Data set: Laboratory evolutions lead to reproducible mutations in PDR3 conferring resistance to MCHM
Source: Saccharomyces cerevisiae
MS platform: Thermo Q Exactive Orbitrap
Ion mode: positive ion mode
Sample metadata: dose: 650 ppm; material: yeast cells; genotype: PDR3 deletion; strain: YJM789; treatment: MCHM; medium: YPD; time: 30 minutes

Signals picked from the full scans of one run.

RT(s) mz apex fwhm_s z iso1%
109 243.007 2.8e5 6 - -
109 273.167 2.5e5 10 - -
109 336.157 2.4e5 6 - -
110 178.009 1.9e6 5 - -
110 636.333 1.0e6 5 - -
110 401.203 9.1e5 6 - -
110 111.056 5.6e5 9 - -
110 258.182 4.8e5 4 - -
110 609.267 4.5e5 3 - -
110 335.017 4.0e5 4 - -
110 73.029 3.1e5 5 - -
110 440.251 2.5e5 6 - -
110 355.246 1.7e5 10 - -
111 175.072 2.6e6 5 - -
111 229.143 1.7e6 4 - -
111 624.335 1.4e6 3 - -
111 135.042 1.3e6 6 - -
111 587.286 1.1e6 4 - -
111 130.087 1.0e6 9 - -
111 169.098 6.5e5 3 - -
111 373.208 6.4e5 6 - -
111 557.293 6.3e5 5 - -
111 352.055 4.5e5 2 - -
111 385.219 4.2e5 3 - -
111 115.051 3.8e5 5 - -
111 126.066 3.7e5 8 - -
111 125.083 3.0e5 15 - -
111 148.114 2.9e5 3 - -
111 174.076 2.4e5 9 - -
111 615.175 1.8e6 2 - -
111 201.087 1.6e6 4 - -
111 231.098 1.4e6 4 - -
111 529.299 1.4e6 4 1 24
111 179.049 1.3e6 3 - -
111 297.108 1.2e6 4 - -
111 72.081 9.5e5 7 - -
111 428.250 7.6e5 4 - -
111 458.261 6.5e5 4 - -
111 334.197 3.5e5 8 - -
111 266.076 3.0e5 4 - -
111 90.092 1.7e5 3 - -
112 269.113 1.9e6 4 - -
112 280.139 1.4e6 4 - -
112 348.177 1.2e6 9 - -
112 302.135 1.1e6 6 - -
112 251.070 9.4e5 3 - -
112 357.213 7.4e5 4 - -
112 362.192 7.4e5 3 - -
112 120.081 7.2e5 18 - -
112 336.311 6.9e5 33 - -
112 274.151 5.6e5 7 - -
112 278.185 5.2e5 4 - -
112 194.118 4.1e5 30 - -
112 204.123 3.8e5 14 - -
112 226.119 3.6e5 4 - -
112 364.343 3.4e5 4 - -
112 228.991 2.7e5 4 - -
112 346.311 1.9e5 22 - -
113 300.144 2.6e6 4 - -
113 317.182 2.2e6 3 1 14
113 555.314 1.9e6 3 - -
113 471.257 1.8e6 6 1 20
113 303.166 1.7e6 8 - -
113 296.124 1.2e6 3 - -
113 320.182 1.1e6 4 - -
113 375.188 9.2e5 5 - -
113 442.229 8.6e5 3 - -
113 390.187 8.2e5 2 - -
113 559.309 7.3e5 3 - -
113 274.103 6.6e5 4 - -
113 278.123 3.9e5 5 - -
113 103.132 3.8e5 8 - -
113 82.053 3.6e5 12 - -
113 445.229 3.6e5 4 - -
113 318.166 3.5e5 3 - -
113 341.182 3.2e5 3 - -
113 319.285 3.2e5 19 - -
113 380.337 2.9e5 34 - -
113 374.204 2.7e5 7 - -
113 417.234 2.3e5 3 - -
113 343.198 2.3e5 4 - -
113 408.368 1.7e5 29 - -
114 600.336 2.4e6 3 - -
114 262.140 2.3e6 5 1 7
114 337.149 1.4e6 2 - -
114 183.113 1.2e6 3 - -
114 133.061 1.1e6 3 - -
114 240.096 9.4e5 3 - -
114 373.191 8.2e5 5 - -
114 446.224 7.6e5 4 - -
114 260.135 6.0e5 3 - -
114 110.522 5.5e5 6 - -
114 286.140 5.4e5 4 - -
114 493.238 5.1e5 6 - -
114 395.156 4.4e5 5 - -
114 357.188 4.2e5 5 - -
114 367.135 3.9e5 4 - -
114 405.224 3.4e5 3 - -
114 362.156 3.3e5 9 - -
114 380.112 2.8e5 4 - -
114 97.040 2.1e5 41 - -
114 288.156 1.9e5 6 - -
114 144.102 1.9e5 33 - -
114 118.050 1.5e5 7 - -
115 229.119 1.9e6 4 - -
115 169.059 1.6e6 3 - -
115 75.056 1.2e6 3 - -
115 188.035 1.1e6 3 - -
115 131.047 7.6e5 3 - -
115 217.119 5.2e5 3 - -
115 161.104 5.1e5 2 - -
115 281.080 4.6e5 3 - -
115 143.082 2.9e5 8 - -
115 119.523 2.0e5 6 - -
115 149.027 2.0e6 4 - -
115 373.172 1.5e6 4 - -
115 469.241 1.1e6 3 - -
115 172.072 1.1e6 3 - -
115 685.354 9.7e5 4 - -
115 499.287 7.9e5 3 - -
115 376.172 6.4e5 9 - -
115 418.193 4.7e5 4 - -
115 167.053 4.1e5 3 - -
115 75.027 3.0e5 4 - -
115 448.166 2.6e5 4 - -
115 224.012 2.5e5 36 - -
115 346.161 2.1e5 4 - -
116 327.167 2.4e6 4 1 15
116 251.114 2.0e6 3 - -
116 322.143 1.6e6 3 - -
116 260.124 1.4e6 5 - -
116 357.177 1.4e6 3 - -
116 684.356 1.1e6 3 - -
116 102.034 9.8e5 8 - -
116 289.151 8.8e5 6 - -
116 333.177 8.7e5 6 - -
116 584.268 7.8e5 3 - -
116 148.097 4.6e5 6 - -
116 368.146 4.3e5 3 - -
116 458.224 4.0e5 5 - -
116 419.214 3.0e5 5 - -
116 433.193 2.9e5 3 - -
116 371.240 2.8e5 4 - -
116 476.199 2.6e5 3 - -
116 239.149 2.5e5 34 - -
116 288.119 2.5e5 4 - -
116 113.518 2.3e5 6 - -
116 129.103 1.9e5 6 - -
116 386.203 1.9e5 8 - -
116 360.363 1.8e5 21 - -
116 274.274 1.6e5 33 - -
117 372.188 2.2e6 3 - -
117 278.658 1.8e6 3 - -
117 320.146 1.7e6 4 - -
117 381.175 1.3e6 3 - -
117 334.161 9.6e5 12 - -
117 110.522 6.5e5 3 - -
117 70.029 5.9e5 6 - -
117 367.159 4.6e5 2 - -
118 471.233 2.8e6 2 - -
118 215.127 2.7e6 3 - -
118 134.058 2.4e6 4 - -
118 464.216 1.8e6 3 - -
118 187.108 1.6e6 4 - -
118 155.082 1.4e6 4 - -
118 499.117 8.4e5 3 - -
118 460.240 4.9e5 6 - -
118 331.209 4.7e5 5 - -
118 377.203 4.4e5 5 - -
118 452.212 4.3e5 6 - -
118 85.040 2.9e5 5 - -
118 113.035 1.9e5 10 - -
118 174.088 1.6e5 5 - -
118 71.061 1.4e5 5 - -
118 275.258 1.2e5 27 - -
119 304.162 2.5e6 3 - -
119 365.106 1.1e6 6 - -
119 528.278 9.3e5 4 - -
119 391.183 8.6e5 4 - -
119 240.052 8.5e5 4 - -
119 199.083 7.8e5 3 - -
119 150.076 7.7e5 4 - -
119 219.539 6.1e5 3 - -
119 360.150 5.5e5 3 - -
119 242.150 5.4e5 4 - -
119 405.198 4.3e5 6 - -
119 148.058 3.6e5 9 - -
119 160.061 1.7e5 26 - -
119 369.298 1.5e5 14 - -
119 499.251 2.6e6 3 1 26
119 527.283 1.9e6 4 - -
119 238.045 1.7e6 3 - -
119 531.278 1.7e6 3 - -
119 432.209 1.2e6 9 - -
119 125.000 1.2e6 5 - -
119 683.373 1.2e6 2 - -
119 259.108 1.1e6 5 - -
119 184.074 8.6e5 4 - -
119 616.295 8.4e5 2 - -
119 444.245 6.1e5 5 - -
119 58.066 5.7e5 5 - -
119 64.527 4.8e5 5 - -
119 264.145 3.7e5 3 - -
119 167.093 3.5e5 5 - -
119 270.106 3.4e5 2 - -
119 71.074 3.0e5 3 - -
119 361.208 2.9e5 8 - -
119 559.272 2.7e5 4 - -
119 389.203 2.5e5 6 - -
119 457.241 2.4e5 11 - -
119 455.090 2.2e5 3 - -
120 742.410 2.0e6 3 1 40
120 347.193 1.9e6 4 - -
120 296.066 1.4e6 6 - -
120 198.053 1.4e6 3 - -
120 170.045 1.2e6 4 - -
120 574.130 7.2e5 4 - -
120 537.195 7.0e5 3 - -
120 206.080 6.0e5 3 - -
120 227.064 5.9e5 2 - -
120 62.061 2.9e5 4 - -
120 60.082 2.7e5 20 - -
120 141.066 2.7e5 4 - -
120 444.209 2.5e5 7 - -
120 398.203 2.0e5 4 - -
120 332.146 1.7e5 6 - -
120 173.021 1.2e5 7 - -
121 239.114 2.8e6 4 - -
121 450.199 1.7e6 3 - -
121 445.241 1.6e6 3 - -
121 276.156 1.5e6 4 - -
121 514.262 1.2e6 4 1 23
121 644.325 1.1e6 3 - -
121 198.085 1.1e6 3 - -
121 169.097 1.0e6 3 - -
121 735.331 1.0e6 5 1 36
121 501.267 8.8e5 4 - -
121 89.507 6.8e5 14 - -
121 113.071 6.7e5 4 - -
121 515.247 5.5e5 4 - -
121 536.245 4.4e5 3 - -
121 488.266 2.1e5 3 - -
121 292.150 2.1e5 6 - -
121 197.545 2.0e5 4 - -
122 267.109 2.5e6 4 1 9
122 275.135 1.4e6 3 - -
122 491.210 7.9e5 3 - -
122 237.091 5.1e5 3 - -
122 582.289 3.8e5 3 - -
122 100.076 1.6e5 7 - -
122 243.102 1.4e5 28 - -
122 261.131 1.3e5 8 - -
123 328.174 1.5e6 4 2 36
123 377.149 1.2e6 3 - -
123 402.199 9.5e5 4 - -
123 298.101 9.5e5 3 - -
123 677.323 9.3e5 4 - -
123 466.230 8.3e5 4 - -
123 230.114 7.7e5 4 - -
123 579.241 6.9e5 2 - -
123 416.178 6.6e5 3 - -
123 510.217 6.3e5 4 - -
123 231.098 6.1e5 3 - -
123 431.213 5.1e5 4 - -
123 416.214 4.1e5 5 - -
123 282.118 3.1e5 8 - -
123 695.334 3.0e5 3 - -
123 419.177 2.5e5 5 - -
123 311.091 2.5e5 3 - -
123 100.040 1.5e5 25 - -
123 356.076 1.4e5 4 - -
123 63.045 1.3e5 22 - -
123 585.288 2.7e6 4 1 32
123 519.205 1.5e6 3 - -
123 223.075 1.0e6 4 - -
123 189.087 9.8e5 4 - -
123 495.218 8.4e5 3 - -
123 293.148 5.4e5 3 - -
123 545.257 5.2e5 2 - -
123 246.109 3.6e5 3 - -
123 122.082 1.5e5 6 - -
123 372.347 1.4e5 16 - -
123 141.114 1.3e5 7 - -
124 306.130 2.0e6 9 1 11
124 361.172 1.4e6 6 - -
124 556.273 1.2e6 4 - -
124 173.056 1.1e6 4 - -
124 110.522 7.9e5 5 - -
124 347.156 7.9e5 6 - -
124 245.077 5.1e5 3 - -
124 343.173 4.0e5 3 - -
124 726.378 4.0e5 3 - -
124 188.067 3.0e5 5 - -
124 127.051 2.4e5 7 - -
124 90.092 2.0e5 27 - -
124 448.204 1.4e5 7 - -
124 83.052 1.2e5 18 - -
125 584.305 2.8e6 3 1 27
125 431.225 2.6e6 3 - -
125 318.130 2.5e6 4 - -
125 388.183 2.5e6 4 1 16
125 310.114 2.2e6 5 1 12
125 267.172 1.5e6 39 1 13
125 234.098 1.5e6 5 - -
125 365.113 1.1e6 3 - -
125 592.783 7.3e5 4 - -
125 606.286 5.9e5 3 - -
125 558.289 5.2e5 6 - -
125 113.518 3.1e5 25 - -
125 348.141 2.9e5 4 - -
125 292.103 2.6e5 3 - -
125 516.778 2.4e5 3 - -
125 425.215 1.3e5 18 - -
126 359.156 2.6e6 3 - -
126 376.183 2.4e6 3 - -
126 501.231 1.1e6 3 - -
126 385.170 1.1e6 4 - -
126 441.738 7.6e5 3 - -
126 331.162 6.2e5 11 - -
126 192.139 5.8e5 50 - -
126 260.053 3.7e5 7 - -
126 331.190 2.9e5 50 - -
126 83.072 2.2e5 16 - -
126 720.368 2.0e5 4 - -
127 180.087 2.7e6 5 - -
127 506.192 1.3e6 3 - -
127 249.072 1.1e6 3 - -
127 306.094 1.0e6 4 - -
127 496.265 8.2e5 4 2 56
127 642.309 6.8e5 4 1 40
127 305.146 5.2e5 4 - -
127 550.119 4.5e5 3 - -
127 193.089 3.8e5 4 - -
127 113.035 1.1e5 8 - -
127 185.984 9.7e4 6 - -
127 487.252 2.0e6 3 1 20
127 315.167 1.8e6 3 - -
127 145.061 1.7e6 4 - -
127 487.215 1.2e6 5 1 19
127 299.172 1.0e6 3 - -
127 294.112 8.7e5 6 - -
127 404.178 6.9e5 3 - -
127 333.141 6.7e5 4 - -
127 474.220 5.7e5 3 - -
127 217.082 4.9e5 4 - -
127 278.135 4.5e5 5 - -
127 377.167 4.3e5 4 - -
127 221.170 3.9e5 4 - -
127 334.125 3.3e5 3 - -
127 387.188 3.3e5 4 - -
127 359.193 2.9e5 3 - -
127 134.081 1.6e5 19 - -
127 343.234 1.5e5 5 - -
127 281.080 1.5e5 5 - -
127 68.994 1.4e5 20 - -
127 381.188 1.3e5 8 - -
127 59.061 1.2e5 16 - -
127 117.074 1.1e5 13 - -
127 158.064 9.7e4 8 - -
128 602.279 2.4e6 5 - -
128 603.282 2.2e6 4 1 24
128 705.321 2.0e6 3 - -
128 400.194 1.5e6 3 - -
128 285.167 1.3e6 3 - -
128 164.075 9.2e5 6 1 15
128 734.345 7.7e5 3 - -
128 625.263 7.6e5 4 1 28
128 697.351 5.0e5 4 - -
128 375.151 4.8e5 3 - -
128 710.347 3.8e5 3 - -
128 356.685 3.6e5 3 - -
128 373.172 3.6e5 5 - -
128 360.188 2.8e5 13 - -
128 345.141 2.6e5 6 - -
128 335.074 2.4e5 5 - -
128 364.066 1.6e5 19 - -
128 219.098 1.3e5 3 - -
128 141.091 1.1e5 19 - -
129 579.245 2.0e6 3 - -
129 164.092 1.6e6 4 - -
129 358.172 6.3e5 6 - -
129 302.144 6.3e5 4 - -
129 641.326 4.5e5 4 - -
129 743.356 3.5e5 3 - -
129 476.199 2.7e5 6 - -
129 541.262 2.4e5 5 - -
129 129.055 2.3e5 10 - -
129 350.156 2.2e5 3 - -
129 281.161 1.6e5 3 - -
129 535.766 1.3e5 3 - -
130 613.295 2.8e6 3 1 30
130 414.199 2.0e6 4 - -
130 266.124 1.7e6 3 - -
130 600.781 1.7e6 4 2 58
130 187.072 1.4e6 3 - -
130 511.252 1.1e6 5 1 21
130 524.776 8.2e5 5 2 61
130 344.157 5.8e5 3 - -
130 315.077 5.8e5 5 - -
130 226.080 5.5e5 3 - -
